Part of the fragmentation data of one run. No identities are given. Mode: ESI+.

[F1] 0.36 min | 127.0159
64.9792[11] | 78.9939[48] | 94.9882[107] | 109.0031[309] | 112.9979[87] | 127.0132[1000]

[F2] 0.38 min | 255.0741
90.9781[82] | 104.9925[323] | 172.9803[197] | 173.0178[60] | 173.0782[88] | 186.9928[346] | 195.0698[84] | 199.0103[57] | 214.0318[74] | 255.0725[1000]

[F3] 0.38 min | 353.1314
179.0534[59] | 251.0860[64] | 252.0709[58] | 269.0967[93] | 271.0030[73] | 280.1127[106] | 281.0960[107] | 293.0975[56] | 324.1018[83] | 353.1301[1000]

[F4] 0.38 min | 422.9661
64.9787[14] | 104.9925[419] | 186.9950[672] | 228.9809[9] | 258.9578[180] | 276.9722[11] | 340.9604[66] | 422.9640[1000]

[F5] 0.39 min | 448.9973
104.9925[130] | 120.9660[133] | 135.0033[257] | 202.9694[393] | 213.0260[704] | 284.9721[1000] | 284.9959[117] | 285.0701[125] | 299.0060[182] | 367.0710[141]

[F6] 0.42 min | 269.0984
104.9930[890] | 124.0481[11] | 138.0267[11] | 167.0539[26] | 186.9955[1000] | 209.0699[11] | 269.0973[94]

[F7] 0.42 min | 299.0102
130.9373[76] | 135.0023[1000] | 138.0273[78] | 155.0530[100] | 167.0524[201] | 187.0023[135] | 210.0625[77] | 217.0816[83] | 239.0857[165] | 299.0080[233]

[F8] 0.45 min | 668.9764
186.9933[39] | 268.9976[611] | 351.0057[268] | 409.1601[232] | 444.9444[181] | 468.2312[248] | 524.7922[131] | 552.2684[135] | 586.8829[139] | 668.9849[1000]

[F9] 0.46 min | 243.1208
81.0701[60] | 123.0796[73] | 123.1193[55] | 137.1305[116] | 141.0514[413] | 165.0957[170] | 166.0782[85] | 225.1879[149] | 226.1133[100] | 243.1211[1000]

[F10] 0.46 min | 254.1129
59.0563[31] | 87.0459[15] | 152.0693[20] | 163.0755[31] | 181.0972[55] | 193.0904[34] | 194.1095[34] | 195.0726[102] | 254.1107[1000]

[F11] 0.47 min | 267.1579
57.0362[108] | 69.0355[324] | 91.0525[76] | 93.0721[120] | 111.0456[108] | 121.0648[567] | 129.0561[78] | 147.0656[212] | 155.0494[102] | 267.1565[1000]

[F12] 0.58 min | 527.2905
113.1064[263] | 141.1129[1000] | 151.1084[79] | 167.0673[83] | 211.0823[70] | 409.1645[162] | 428.2143[132] | 467.1716[138] | 469.1916[104] | 527.2867[936]

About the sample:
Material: lipid standards
Run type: standard
Data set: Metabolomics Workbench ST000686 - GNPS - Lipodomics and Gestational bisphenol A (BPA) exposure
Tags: Metabolomics Workbench, ST000686, MS analysis
